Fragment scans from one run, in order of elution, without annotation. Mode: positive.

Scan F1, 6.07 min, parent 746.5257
244.1667 <100>; 273.1872 <77>; 215.1456 <67>; 117.0895 <59>; 447.2931 <56>; 186.1229 <49>; 175.1303 <49>; 743.5906 <49>; 302.2118 <42>; 157.1002 <39>; 742.5911 <38>; 563.3688 <33>; 115.0712 <30>; 505.3331 <28>

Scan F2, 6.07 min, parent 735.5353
175.1317 <100>; 117.0882 <77>; 108.0820 <63>; 137.1049 <52>; 233.1736 <44>; 262.1987 <43>; 283.2676 <34>; 269.2483 <29>; 115.0720 <22>; 166.1277 <22>; 99.0761 <20>; 195.1472 <20>; 733.5181 <17>; 349.2637 <14>

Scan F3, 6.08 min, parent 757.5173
757.5200 <100>; 755.6011 <44>; 755.0325 <5>; 175.1354 <4>; 117.0871 <4>; 754.5955 <3>; 137.1030 <3>; 215.1429 <2>; 442.3433 <2>; 753.5308 <2>; 754.5105 <2>

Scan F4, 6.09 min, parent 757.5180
757.5179 <100>; 755.6005 <50>; 755.5430 <9>; 117.0886 <4>; 755.0372 <4>; 754.5719 <4>; 115.0701 <3>; 337.1086 <3>; 175.1290 <3>; 302.2076 <3>; 754.5355 <3>; 679.4523 <2>; 563.3705 <2>; 186.1228 <2>

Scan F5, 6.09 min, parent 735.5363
233.1736 <100>; 175.1321 <76>; 108.0824 <70>; 117.0883 <62>; 137.1041 <56>; 166.1256 <53>; 99.0771 <40>; 204.1555 <38>; 291.2151 <38>; 262.1995 <35>; 115.0726 <25>; 320.2394 <24>; 101.0923 <23>; 157.1155 <22>

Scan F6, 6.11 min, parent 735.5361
175.1298 <100>; 233.1721 <80>; 108.0819 <42>; 262.1926 <41>; 117.0897 <39>; 283.2626 <37>; 166.1246 <30>; 87.0405 <27>; 320.2380 <25>; 137.1030 <24>; 204.1510 <22>; 115.0745 <20>; 234.1783 <19>; 291.2159 <19>

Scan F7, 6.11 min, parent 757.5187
757.5153 <100>; 755.5958 <39>; 397.3815 <3>; 233.1766 <3>; 754.5589 <3>; 411.3810 <3>; 175.1340 <2>; 186.1291 <2>; 313.1992 <2>; 563.3725 <2>; 755.0259 <2>; 157.1277 <2>; 331.2354 <2>; 214.1416 <2>

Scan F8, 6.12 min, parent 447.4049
85.0960 <100>; 313.3128 <77>; 117.0861 <74>; 197.2265 <74>; 255.2719 <64>; 99.1123 <39>; 447.4049 <37>; 127.1445 <33>; 445.2315 <31>; 113.1284 <30>; 256.2723 <30>; 141.1614 <21>; 314.3131 <17>; 233.1800 <16>

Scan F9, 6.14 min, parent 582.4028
582.4046 <100>; 113.1277 <7>; 558.0188 <5>; 241.1237 <4>; 121.0608 <3>; 242.1214 <3>; 580.4485 <3>; 579.4704 <3>; 561.4736 <3>; 191.1342 <3>; 579.4126 <3>; 394.2443 <3>; 255.2344 <2>; 211.1593 <2>

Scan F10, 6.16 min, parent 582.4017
582.4041 <100>; 129.0522 <8>; 337.1043 <5>; 327.2587 <5>; 580.3845 <5>; 563.4240 <5>; 558.0302 <5>; 121.0594 <5>; 309.2529 <4>; 153.0553 <4>; 195.0562 <4>; 505.3109 <4>; 562.5187 <4>; 579.4984 <4>

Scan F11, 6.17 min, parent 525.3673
387.2277 <100>; 525.3712 <91>; 522.5958 <67>; 523.6001 <30>; 386.2164 <25>; 330.1548 <23>; 388.2394 <22>; 329.1472 <22>; 260.0768 <19>; 272.1536 <12>; 283.1392 <10>; 152.1117 <9>; 255.0793 <9>; 279.1566 <9>

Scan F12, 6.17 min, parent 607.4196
607.4174 <100>; 605.4615 <11>; 604.4471 <3>; 605.3624 <3>; 421.3421 <3>; 421.3661 <3>; 285.1653 <3>; 256.2363 <3>; 393.3553 <3>; 339.1062 <3>; 265.1185 <2>; 465.3618 <2>; 283.2610 <2>; 268.1507 <2>

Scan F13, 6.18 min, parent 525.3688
387.2263 <100>; 522.5991 <92>; 388.2303 <45>; 525.3619 <37>; 523.6043 <35>; 386.2124 <25>; 270.3106 <17>; 255.1481 <16>; 215.0854 <16>; 280.2277 <14>; 329.1508 <13>; 189.1612 <13>; 522.4877 <11>; 523.4800 <11>

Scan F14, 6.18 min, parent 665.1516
117.0882 <100>; 175.1336 <54>; 233.1760 <48>; 663.4775 <36>; 311.2978 <31>; 108.0834 <28>; 365.1436 <24>; 159.1375 <24>; 423.3678 <22>; 661.5437 <17>; 115.0722 <16>; 133.0834 <15>; 662.4496 <15>; 87.0375 <14>

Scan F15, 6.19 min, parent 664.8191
117.0884 <100>; 175.1311 <96>; 108.0834 <75>; 166.1255 <59>; 233.1715 <50>; 87.0403 <41>; 661.4891 <38>; 137.1044 <29>; 195.1499 <26>; 118.0913 <26>; 337.1011 <24>; 99.0780 <23>; 204.1523 <22>; 115.0734 <21>

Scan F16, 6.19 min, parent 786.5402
786.5385 <100>; 783.8777 <31>; 783.5352 <31>; 784.5447 <22>; 784.2060 <18>; 782.6201 <11>; 365.1323 <10>; 784.5841 <9>; 783.6088 <9>; 784.8721 <9>; 366.1342 <6>; 302.2093 <5>; 351.2404 <5>; 117.0877 <5>

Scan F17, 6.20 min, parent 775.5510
244.1650 <100>; 215.1461 <86>; 186.1221 <73>; 447.2951 <67>; 117.0864 <56>; 302.2091 <54>; 389.2584 <48>; 273.1866 <46>; 233.1690 <40>; 621.4194 <37>; 283.2616 <37>; 157.0998 <31>; 679.4644 <29>; 772.5792 <27>

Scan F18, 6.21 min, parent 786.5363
786.5372 <100>; 783.5400 <20>; 784.5456 <15>; 783.6005 <12>; 784.2120 <10>; 783.8769 <8>; 117.0838 <8>; 784.5928 <8>; 782.6147 <5>; 418.2987 <5>; 447.3028 <5>; 588.5274 <5>; 589.5389 <4>; 784.0328 <4>

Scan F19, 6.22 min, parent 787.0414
787.0400 <100>; 785.5290 <32>; 784.2050 <20>; 783.5386 <14>; 784.5359 <10>; 783.5978 <9>; 783.8864 <9>; 365.1343 <5>; 784.0635 <5>; 588.5359 <5>; 215.1458 <4>; 621.4247 <4>; 785.0167 <3>; 236.1578 <3>

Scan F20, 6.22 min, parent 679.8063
365.1368 <100>; 337.1046 <43>; 366.1437 <22>; 338.1089 <12>; 409.2704 <11>; 677.4622 <10>; 621.4140 <7>; 157.1194 <7>; 273.1934 <7>; 447.3010 <7>; 81.0265 <7>; 676.4840 <7>; 677.1231 <7>; 438.2907 <6>

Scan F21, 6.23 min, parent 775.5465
621.4263 <100>; 244.1654 <88>; 117.0867 <76>; 175.1288 <76>; 302.2115 <71>; 563.3759 <68>; 215.1436 <67>; 737.4972 <64>; 447.2953 <62>; 273.1905 <61>; 81.0264 <58>; 99.0751 <55>; 186.1237 <55>; 185.1129 <53>

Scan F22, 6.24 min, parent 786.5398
786.5367 <100>; 783.8673 <13>; 783.5376 <9>; 783.6000 <8>; 784.2098 <8>; 784.5494 <7>; 782.6250 <5>; 784.5958 <4>; 784.0730 <3>; 784.8837 <3>; 447.2990 <3>; 563.3763 <3>; 101.0929 <3>; 287.1975 <2>

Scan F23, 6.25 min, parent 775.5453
215.1459 <100>; 186.1250 <91>; 273.1866 <80>; 302.2075 <78>; 244.1648 <77>; 117.0886 <68>; 175.1316 <53>; 185.1156 <49>; 115.0728 <46>; 233.1760 <46>; 772.0167 <45>; 771.5109 <43>; 621.4188 <43>; 505.3352 <42>

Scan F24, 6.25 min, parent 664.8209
117.0874 <100>; 175.1303 <70>; 108.0817 <51>; 233.1767 <42>; 99.0775 <36>; 166.1262 <33>; 137.1051 <29>; 115.0707 <27>; 87.0389 <27>; 204.1539 <19>; 101.0909 <18>; 176.1326 <15>; 157.1195 <14>; 407.3066 <12>

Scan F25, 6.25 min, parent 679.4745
365.1349 <100>; 337.1054 <45>; 366.1401 <37>; 677.1180 <11>; 409.2649 <10>; 389.2570 <10>; 676.7833 <10>; 269.2497 <9>; 505.3370 <9>; 186.1228 <9>; 525.3481 <9>; 677.4481 <9>; 331.2168 <8>; 409.7638 <8>

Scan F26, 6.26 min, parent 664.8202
117.0882 <100>; 175.1312 <71>; 108.0827 <36>; 115.0719 <36>; 233.1748 <33>; 137.1072 <32>; 166.1268 <27>; 291.2161 <21>; 99.0762 <20>; 87.0402 <18>; 231.1609 <13>; 541.3871 <12>; 118.0911 <12>; 425.3080 <10>

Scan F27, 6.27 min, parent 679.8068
365.1369 <100>; 337.1053 <49>; 366.1396 <24>; 117.0872 <18>; 186.1226 <17>; 409.2689 <16>; 380.2518 <12>; 389.2515 <11>; 505.3351 <11>; 524.3414 <11>; 447.2906 <10>; 677.4726 <10>; 247.8286 <9>; 438.7951 <9>

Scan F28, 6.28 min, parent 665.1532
175.1327 <100>; 117.0879 <98>; 108.0835 <78>; 233.1731 <61>; 87.0410 <28>; 99.0764 <25>; 166.1269 <25>; 291.2161 <21>; 663.5388 <20>; 234.1801 <17>; 115.0699 <17>; 663.5022 <15>; 204.1500 <15>; 157.1249 <13>

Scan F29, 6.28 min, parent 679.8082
365.1378 <100>; 337.1035 <45>; 366.1402 <31>; 438.2900 <25>; 380.2385 <20>; 409.2658 <20>; 389.2562 <19>; 267.1796 <19>; 186.1223 <18>; 247.8264 <17>; 467.3098 <17>; 115.0720 <16>; 338.1083 <16>; 677.4549 <15>

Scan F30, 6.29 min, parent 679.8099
365.1366 <100>; 337.1059 <45>; 366.1401 <32>; 438.2859 <27>; 409.2686 <16>; 496.3369 <15>; 554.3693 <13>; 677.4391 <13>; 99.0764 <12>; 351.2291 <11>; 505.3342 <11>; 175.1327 <10>; 247.8317 <10>; 496.8268 <10>

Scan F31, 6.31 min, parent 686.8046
686.8003 <100>; 117.0876 <12>; 166.1278 <9>; 283.2734 <8>; 273.1874 <7>; 233.1740 <6>; 313.2067 <5>; 101.0922 <5>; 603.4232 <5>; 175.1304 <5>; 604.4438 <5>; 193.7750 <4>; 255.2395 <4>; 87.0389 <4>

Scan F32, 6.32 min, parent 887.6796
887.6776 <100>; 883.7195 <9>; 884.6995 <7>; 885.6772 <5>; 175.1306 <4>; 885.5651 <4>; 81.0255 <3>; 487.3471 <3>; 670.4294 <3>; 867.4141 <3>; 256.2556 <3>; 679.4768 <3>; 209.1659 <3>; 283.2666 <3>

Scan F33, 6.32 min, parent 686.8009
686.8004 <100>; 283.2639 <17>; 117.0874 <13>; 108.0826 <11>; 684.4658 <11>; 233.1704 <9>; 213.1160 <9>; 137.1039 <7>; 604.4471 <7>; 175.1322 <7>; 603.4377 <6>; 325.2213 <5>; 291.2086 <5>; 186.1080 <5>

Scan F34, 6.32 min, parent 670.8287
108.0829 <100>; 117.0883 <93>; 137.1054 <82>; 667.5460 <73>; 175.1322 <69>; 244.1693 <68>; 233.1740 <64>; 186.1217 <59>; 99.0784 <58>; 215.1481 <58>; 273.1868 <55>; 157.1212 <51>; 166.1258 <51>; 447.3007 <48>

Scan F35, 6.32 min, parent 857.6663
857.6706 <100>; 853.7147 <5>; 854.6397 <4>; 854.7115 <4>; 855.6643 <4>; 209.0772 <4>; 854.5877 <3>; 853.5924 <3>; 855.5367 <3>; 554.3649 <2>; 652.9873 <2>; 241.2135 <2>; 233.2289 <2>; 520.4191 <2>

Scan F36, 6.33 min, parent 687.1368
687.1365 <100>; 685.4372 <20>; 603.4371 <16>; 283.2635 <11>; 166.1261 <10>; 685.4977 <10>; 117.0864 <9>; 305.8753 <9>; 467.3132 <9>; 99.0765 <8>; 204.1604 <8>; 137.1011 <8>; 175.1305 <7>; 604.4324 <7>

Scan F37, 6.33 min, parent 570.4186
432.2727 <100>; 570.4136 <46>; 270.1492 <33>; 288.1595 <30>; 433.2823 <21>; 567.4788 <15>; 293.2111 <10>; 271.1519 <10>; 568.4886 <9>; 415.2753 <9>; 414.2653 <8>; 274.1450 <6>; 337.1057 <6>; 230.1916 <5>

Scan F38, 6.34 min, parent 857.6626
857.6698 <100>; 853.7092 <10>; 855.6211 <8>; 854.5878 <5>; 284.2472 <5>; 854.6274 <5>; 195.1467 <5>; 284.2706 <5>; 283.2623 <4>; 133.0796 <4>; 243.1890 <4>; 261.1746 <4>; 547.4614 <4>; 207.1314 <3>

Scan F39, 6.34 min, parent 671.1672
108.0829 <100>; 117.0876 <74>; 137.1035 <59>; 166.1259 <57>; 175.1307 <56>; 233.1740 <53>; 215.1484 <49>; 186.1219 <39>; 195.1466 <39>; 668.5564 <30>; 157.1173 <28>; 99.0778 <28>; 224.1678 <27>; 667.5464 <27>

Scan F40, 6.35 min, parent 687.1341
687.1351 <100>; 117.0873 <15>; 603.4420 <13>; 685.4398 <11>; 283.2600 <10>; 215.1474 <9>; 175.1346 <8>; 496.3285 <7>; 683.5386 <6>; 325.2209 <6>; 563.3720 <5>; 447.2881 <5>; 438.2977 <4>; 247.8293 <4>

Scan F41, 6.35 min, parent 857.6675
857.6665 <100>; 853.7087 <6>; 854.6340 <5>; 855.6338 <5>; 855.5919 <4>; 545.4088 <3>; 853.6115 <3>; 145.1190 <3>; 855.2133 <2>; 383.9212 <2>; 185.1153 <2>; 173.0082 <2>; 686.7941 <2>; 401.2610 <2>

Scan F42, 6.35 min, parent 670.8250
117.0881 <100>; 175.1313 <81>; 233.1732 <70>; 667.5443 <63>; 137.1034 <62>; 108.0824 <55>; 668.5538 <50>; 195.1470 <40>; 273.1904 <39>; 166.1250 <36>; 157.1212 <34>; 81.0266 <32>; 115.0732 <31>; 99.0777 <29>

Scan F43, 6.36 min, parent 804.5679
186.1241 <100>; 117.0875 <77>; 233.1734 <74>; 175.1326 <60>; 215.1486 <57>; 302.2063 <47>; 801.0457 <41>; 157.1205 <39>; 157.1005 <37>; 621.4189 <37>; 273.1903 <36>; 801.6078 <36>; 737.4948 <34>; 185.1139 <30>

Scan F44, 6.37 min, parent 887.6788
887.6756 <100>; 883.6870 <11>; 885.6623 <9>; 884.6767 <6>; 215.1510 <4>; 89.0556 <4>; 883.6176 <3>; 117.0890 <3>; 673.4299 <3>; 81.0280 <2>; 524.3459 <2>; 885.5538 <2>; 283.2648 <2>; 115.9647 <2>

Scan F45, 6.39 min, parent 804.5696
244.1668 <100>; 117.0886 <89>; 175.1282 <79>; 273.1880 <79>; 215.1434 <72>; 186.1246 <70>; 505.3354 <68>; 331.2250 <65>; 447.2982 <62>; 302.2050 <59>; 679.4578 <52>; 157.1198 <48>; 801.0314 <47>; 801.5508 <46>

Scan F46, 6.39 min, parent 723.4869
663.4548 <100>; 607.3900 <45>; 664.4573 <39>; 551.3297 <30>; 608.3948 <22>; 495.2641 <22>; 685.4339 <21>; 665.4599 <14>; 439.2050 <12>; 552.3369 <9>; 686.4423 <7>; 496.2701 <5>; 440.2112 <4>

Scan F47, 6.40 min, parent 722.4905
663.4546 <100>; 664.4572 <42>; 607.3932 <37>; 551.3280 <29>; 608.3954 <17>; 495.2670 <17>; 685.4340 <13>; 439.2025 <9>; 665.4612 <8>; 496.2696 <8>; 552.3342 <7>; 383.1425 <6>

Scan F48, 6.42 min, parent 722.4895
663.4545 <100>; 664.4590 <46>; 607.3910 <40>; 551.3298 <27>; 495.2676 <24>; 608.3915 <15>; 439.2042 <11>; 552.3353 <11>; 685.4366 <10>; 665.4603 <8>; 496.2715 <6>; 383.1417 <4>

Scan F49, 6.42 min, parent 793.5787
233.1753 <100>; 175.1336 <85>; 108.0824 <68>; 115.0718 <66>; 262.1975 <65>; 137.1061 <62>; 117.0889 <61>; 291.2165 <51>; 166.1266 <39>; 195.1468 <34>; 99.0744 <32>; 283.2654 <31>; 157.1211 <28>; 663.4601 <24>

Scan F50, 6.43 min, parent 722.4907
663.4538 <100>; 664.4571 <51>; 607.3906 <38>; 551.3286 <30>; 495.2679 <23>; 608.3957 <18>; 685.4341 <13>; 665.4565 <11>; 439.2034 <9>; 552.3306 <8>; 496.2701 <6>; 383.1423 <5>

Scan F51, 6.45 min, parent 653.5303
653.5322 <100>; 337.1032 <71>; 338.1138 <12>; 651.5269 <5>; 651.4769 <4>; 178.1024 <4>; 634.4443 <3>; 633.4495 <3>; 581.5240 <3>; 175.1357 <3>; 226.1074 <3>; 650.3397 <3>

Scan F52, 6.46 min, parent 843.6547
843.6530 <100>; 839.6575 <8>; 682.6311 <7>; 664.6265 <5>; 841.6163 <4>; 840.6621 <4>; 284.2629 <3>; 840.7163 <3>; 683.6359 <3>; 101.0932 <2>; 840.5855 <2>; 283.2667 <2>; 280.2690 <2>; 646.5946 <1>

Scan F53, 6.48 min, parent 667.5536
667.5480 <100>; 117.0880 <82>; 175.1328 <67>; 108.0823 <49>; 664.4626 <47>; 552.3328 <38>; 608.3925 <36>; 233.1759 <36>; 137.1049 <34>; 166.1267 <29>; 291.2188 <27>; 115.0729 <25>; 496.2708 <24>; 157.1207 <17>

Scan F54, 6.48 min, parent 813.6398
813.6424 <100>; 811.6376 <6>; 365.1453 <4>; 810.6958 <3>; 284.2666 <3>; 809.6939 <3>; 375.9777 <2>; 233.1734 <2>; 283.2520 <2>; 383.2593 <2>; 791.4420 <2>; 811.5731 <2>; 331.2479 <2>; 698.4700 <2>

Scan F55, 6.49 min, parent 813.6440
813.6422 <100>; 811.6296 <4>; 809.7020 <3>; 283.2654 <2>; 795.5560 <2>; 811.7249 <2>; 810.5504 <2>; 169.1249 <2>; 810.6943 <2>; 117.0844 <2>; 238.2158 <2>; 284.2709 <1>; 199.1582 <1>; 309.2695 <1>

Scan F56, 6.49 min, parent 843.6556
843.6524 <100>; 839.6653 <14>; 841.6288 <7>; 840.6547 <6>; 840.6920 <5>; 682.6335 <4>; 841.6881 <3>; 842.1077 <3>; 683.6382 <3>; 256.2589 <2>; 841.1049 <2>; 200.0929 <2>; 761.2187 <2>; 841.5112 <2>

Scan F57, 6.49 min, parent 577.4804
577.4817 <100>; 575.4199 <14>; 337.1030 <5>; 261.1207 <4>; 295.2708 <3>; 276.2389 <3>; 217.1123 <3>; 199.1688 <3>; 365.1343 <3>; 121.0993 <3>; 127.0461 <3>; 338.0266 <3>; 319.1722 <3>; 336.2862 <2>

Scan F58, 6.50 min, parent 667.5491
667.5492 <100>; 117.0884 <63>; 175.1311 <55>; 108.0813 <45>; 233.1757 <44>; 664.4592 <30>; 137.1047 <25>; 115.0722 <25>; 608.3979 <18>; 87.0384 <18>; 99.0770 <18>; 552.3348 <16>; 166.1230 <14>; 157.1218 <13>

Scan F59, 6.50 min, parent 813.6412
813.6443 <100>; 811.6219 <8>; 809.6911 <4>; 810.5901 <3>; 810.7040 <3>; 284.2607 <2>; 283.2628 <2>; 159.1353 <2>; 811.7003 <1>; 355.0714 <1>; 811.5356 <1>; 810.6599 <1>; 496.8326 <1>; 808.6887 <1>

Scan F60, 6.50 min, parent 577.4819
577.4807 <100>; 575.4121 <8>; 574.4224 <3>; 156.1089 <3>; 431.2904 <3>; 183.1122 <2>; 245.1148 <2>; 261.1223 <2>; 310.3099 <2>; 255.2644 <2>; 553.6843 <2>; 337.1133 <2>; 85.0610 <2>; 124.0923 <2>

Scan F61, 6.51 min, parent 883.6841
883.6832 <100>; 217.1042 <19>; 283.2698 <6>; 879.7190 <6>; 235.1651 <5>; 880.5842 <5>; 115.0692 <4>; 881.1112 <4>; 309.2920 <4>; 880.9529 <3>; 879.1479 <3>; 881.2908 <3>; 880.7384 <3>; 233.1691 <3>

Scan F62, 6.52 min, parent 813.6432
813.6415 <100>; 811.6229 <7>; 809.6901 <5>; 283.2659 <5>; 309.2828 <3>; 810.6702 <1>; 157.1209 <1>; 809.6061 <1>; 409.2728 <1>; 284.2668 <1>; 810.5707 <1>; 499.3454 <1>; 175.1310 <1>; 308.2646 <1>

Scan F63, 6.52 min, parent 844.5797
844.5826 <100>; 842.6040 <14>; 842.0878 <10>; 841.6488 <7>; 841.6182 <7>; 840.6688 <6>; 841.5430 <6>; 117.0868 <6>; 118.0906 <5>; 157.0982 <5>; 664.6168 <5>; 337.1011 <4>; 733.3836 <4>; 302.2060 <4>

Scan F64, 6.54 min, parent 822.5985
175.1314 <100>; 233.1752 <71>; 291.2162 <62>; 117.0886 <60>; 166.1254 <46>; 262.1970 <41>; 157.1210 <38>; 195.1466 <33>; 137.1056 <28>; 101.0923 <27>; 820.5922 <25>; 99.0775 <23>; 204.1479 <22>; 108.0838 <22>

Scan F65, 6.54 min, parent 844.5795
844.5793 <100>; 842.6119 <12>; 841.5916 <8>; 840.6680 <7>; 186.1221 <6>; 841.6476 <6>; 842.1023 <5>; 117.0850 <5>; 840.5790 <4>; 680.4630 <3>; 682.6282 <3>; 841.1030 <3>; 214.1358 <3>; 621.3974 <3>

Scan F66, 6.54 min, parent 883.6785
883.6804 <100>; 217.1031 <7>; 283.2535 <6>; 880.5951 <4>; 881.6935 <4>; 879.7353 <4>; 880.2654 <3>; 880.7356 <3>; 862.0060 <3>; 621.4197 <2>; 137.1048 <2>; 413.2917 <2>; 291.2145 <2>; 480.6768 <2>

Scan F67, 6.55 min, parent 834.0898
244.1626 <100>; 186.1227 <83>; 273.1864 <80>; 302.2106 <72>; 283.2635 <60>; 447.2946 <60>; 215.1477 <58>; 563.3766 <58>; 206.1388 <57>; 117.0892 <54>; 233.1759 <54>; 621.4173 <50>; 679.4583 <48>; 331.2247 <45>

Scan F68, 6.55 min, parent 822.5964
175.1328 <100>; 233.1734 <66>; 117.0874 <54>; 291.2165 <49>; 262.1952 <40>; 204.1533 <37>; 115.0712 <32>; 108.0829 <30>; 87.0391 <27>; 101.0922 <26>; 137.1043 <22>; 157.1214 <22>; 320.2366 <21>; 166.1254 <18>

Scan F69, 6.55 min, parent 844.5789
844.5817 <100>; 842.6066 <15>; 840.6630 <9>; 841.6125 <8>; 841.6437 <7>; 842.1096 <6>; 244.1658 <5>; 842.6757 <4>; 215.1451 <3>; 619.3973 <3>; 273.1873 <3>; 505.3508 <3>; 275.2191 <3>; 563.3718 <2>

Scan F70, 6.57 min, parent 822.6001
117.0888 <100>; 233.1750 <86>; 204.1532 <84>; 175.1307 <78>; 157.1194 <34>; 115.0735 <33>; 87.0402 <32>; 101.0921 <32>; 166.1308 <31>; 349.2621 <28>; 108.0827 <26>; 291.2169 <26>; 262.1956 <26>; 195.1461 <26>

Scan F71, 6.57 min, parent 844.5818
844.5797 <100>; 842.6077 <10>; 840.6588 <9>; 842.1084 <6>; 841.6257 <4>; 505.3351 <4>; 273.1832 <4>; 186.1241 <3>; 737.5067 <3>; 233.1743 <3>; 81.0614 <2>; 389.2503 <2>; 621.4328 <2>; 117.0846 <2>

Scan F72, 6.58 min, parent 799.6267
799.6257 <100>; 795.6302 <9>; 796.6265 <7>; 796.6683 <5>; 117.0852 <5>; 797.5759 <4>; 283.2665 <4>; 797.6490 <3>; 133.0809 <2>; 797.9491 <2>; 284.2639 <2>; 219.1539 <2>; 233.1763 <2>; 175.1299 <2>

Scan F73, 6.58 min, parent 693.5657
693.5681 <100>; 175.1303 <20>; 108.0827 <16>; 691.5497 <14>; 233.1742 <13>; 117.0887 <12>; 186.1227 <12>; 679.4530 <11>; 195.1485 <10>; 157.1203 <9>; 87.0411 <8>; 166.1231 <8>; 215.1444 <8>; 621.4170 <7>

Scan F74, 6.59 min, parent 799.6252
799.6259 <100>; 796.6299 <6>; 795.6622 <4>; 795.6328 <4>; 797.6149 <4>; 117.0873 <4>; 175.1328 <4>; 115.0768 <2>; 796.6773 <2>; 284.2625 <2>; 235.1525 <2>; 283.2545 <2>; 233.1708 <2>; 256.2378 <2>

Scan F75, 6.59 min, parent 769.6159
769.6154 <100>; 767.6025 <18>; 283.2664 <5>; 307.2715 <3>; 117.0885 <3>; 214.9792 <2>; 175.1314 <2>; 229.0036 <2>; 767.5117 <2>; 765.6536 <2>; 195.0927 <2>; 309.2806 <2>; 355.0718 <2>; 235.1646 <2>

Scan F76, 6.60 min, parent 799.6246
799.6270 <100>; 796.6420 <6>; 795.6387 <5>; 175.1313 <4>; 284.2664 <3>; 117.0895 <3>; 797.6263 <2>; 283.2677 <2>; 137.1044 <1>; 397.3864 <1>; 797.5200 <1>; 797.5497 <1>; 233.1721 <1>; 337.1136 <1>

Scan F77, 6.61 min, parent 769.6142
769.6152 <100>; 767.5988 <23>; 233.1744 <3>; 224.1723 <3>; 113.0548 <2>; 117.0887 <2>; 588.5359 <2>; 283.2684 <2>; 235.1704 <2>; 175.1304 <2>; 229.0029 <2>; 284.2628 <1>; 492.2690 <1>; 221.1417 <1>

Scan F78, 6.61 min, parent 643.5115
643.5112 <100>; 283.2586 <8>; 117.0892 <7>; 284.2658 <6>; 641.4850 <6>; 255.2333 <5>; 407.3046 <5>; 233.1713 <4>; 641.5363 <4>; 273.1917 <3>; 640.5425 <3>; 641.3331 <3>; 153.0022 <3>; 213.1441 <3>

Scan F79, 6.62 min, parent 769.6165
769.6156 <100>; 767.6008 <20>; 283.2612 <3>; 117.0872 <2>; 765.6681 <2>; 251.0424 <2>; 108.0808 <1>; 215.1431 <1>; 766.6596 <1>; 766.6087 <1>; 177.1113 <1>; 299.2286 <1>; 513.3686 <1>; 111.0665 <1>

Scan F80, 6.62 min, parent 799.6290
799.6275 <100>; 796.6511 <7>; 795.6398 <7>; 175.1343 <3>; 233.1665 <3>; 797.6196 <3>; 389.2606 <2>; 283.2569 <2>; 476.2992 <2>; 795.5909 <2>; 796.5333 <2>; 117.0667 <2>; 465.3473 <2>; 101.0932 <2>

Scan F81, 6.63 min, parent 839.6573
839.6558 <100>; 283.2636 <12>; 309.2830 <5>; 835.7141 <5>; 836.7026 <4>; 284.2626 <4>; 255.2322 <4>; 173.0775 <4>; 310.2808 <3>; 837.6465 <3>; 505.3338 <3>; 85.0981 <3>; 302.2106 <3>; 157.0986 <3>

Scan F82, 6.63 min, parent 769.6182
769.6142 <100>; 767.5978 <18>; 765.6764 <3>; 766.5813 <2>; 233.1717 <2>; 767.5301 <1>; 283.2641 <1>; 166.1208 <1>; 284.2629 <1>; 543.3813 <1>; 117.0910 <1>; 766.6653 <1>; 285.2704 <1>; 99.0745 <1>

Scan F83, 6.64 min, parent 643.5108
643.5106 <100>; 283.2628 <6>; 117.0922 <4>; 641.4867 <3>; 641.9131 <2>; 407.3796 <2>; 175.1368 <2>; 383.3099 <2>; 273.2012 <2>; 542.2772 <2>; 227.2015 <2>; 124.0831 <2>; 231.1641 <2>; 273.0905 <2>

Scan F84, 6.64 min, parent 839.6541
839.6547 <100>; 309.2808 <7>; 310.2810 <6>; 283.2639 <5>; 835.7038 <3>; 838.0374 <3>; 283.2879 <3>; 173.0741 <2>; 413.4048 <2>; 505.3499 <2>; 369.1720 <2>; 621.4208 <2>; 707.0682 <2>; 837.6406 <2>

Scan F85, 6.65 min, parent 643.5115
643.5120 <100>; 283.2618 <8>; 233.1700 <4>; 117.0892 <4>; 640.4996 <2>; 641.5412 <2>; 641.4916 <2>; 115.1100 <2>; 640.5793 <2>; 641.3537 <2>; 217.1022 <2>; 408.2979 <2>; 175.1332 <2>; 337.1070 <2>

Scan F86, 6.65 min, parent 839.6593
839.6567 <100>; 283.2610 <5>; 310.2805 <4>; 309.2785 <4>; 835.7019 <4>; 837.6959 <2>; 679.4611 <2>; 836.7035 <2>; 837.7543 <2>; 127.1429 <2>; 175.1265 <1>; 836.5706 <1>; 322.7199 <1>; 284.2707 <1>

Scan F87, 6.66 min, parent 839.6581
839.6608 <100>; 283.2632 <7>; 227.1996 <7>; 836.7084 <5>; 835.7069 <5>; 837.6944 <4>; 310.2819 <4>; 837.6339 <3>; 117.0903 <3>; 157.1009 <3>; 284.2698 <2>; 175.1337 <2>; 89.0573 <2>; 115.0722 <2>

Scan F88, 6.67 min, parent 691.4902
175.1315 <100>; 117.0880 <93>; 166.1256 <80>; 233.1766 <73>; 563.3791 <62>; 108.0827 <57>; 99.0769 <54>; 186.1225 <50>; 195.1481 <49>; 157.1174 <48>; 309.2816 <39>; 196.1333 <36>; 273.1912 <35>; 487.3305 <35>

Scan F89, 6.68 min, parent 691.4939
117.0882 <100>; 108.0841 <84>; 195.1505 <80>; 175.1346 <79>; 99.0765 <75>; 166.1280 <75>; 563.3782 <71>; 233.1745 <66>; 137.1045 <64>; 215.1506 <44>; 195.8034 <41>; 87.0416 <38>; 389.2474 <37>; 186.1215 <37>

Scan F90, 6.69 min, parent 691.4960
175.1333 <100>; 137.1056 <70>; 117.0865 <69>; 108.0827 <68>; 166.1246 <61>; 233.1734 <57>; 215.1520 <53>; 186.1222 <49>; 283.2616 <45>; 195.1466 <37>; 447.2888 <37>; 101.0937 <36>; 389.2521 <34>; 115.0728 <32>

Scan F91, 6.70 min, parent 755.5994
755.6017 <100>; 751.6022 <10>; 752.6017 <7>; 753.5974 <5>; 752.5400 <4>; 590.4855 <4>; 309.2780 <3>; 233.1753 <3>; 175.1310 <3>; 195.1320 <3>; 735.5944 <2>; 117.0838 <2>; 283.2596 <2>; 753.0441 <2>

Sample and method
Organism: Homo sapiens
Instrument: maXis
Study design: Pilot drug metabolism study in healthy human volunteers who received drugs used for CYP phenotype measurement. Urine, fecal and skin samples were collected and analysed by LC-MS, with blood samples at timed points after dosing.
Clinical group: healthy
Material: skin
Data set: DrugMetabolism
Accession: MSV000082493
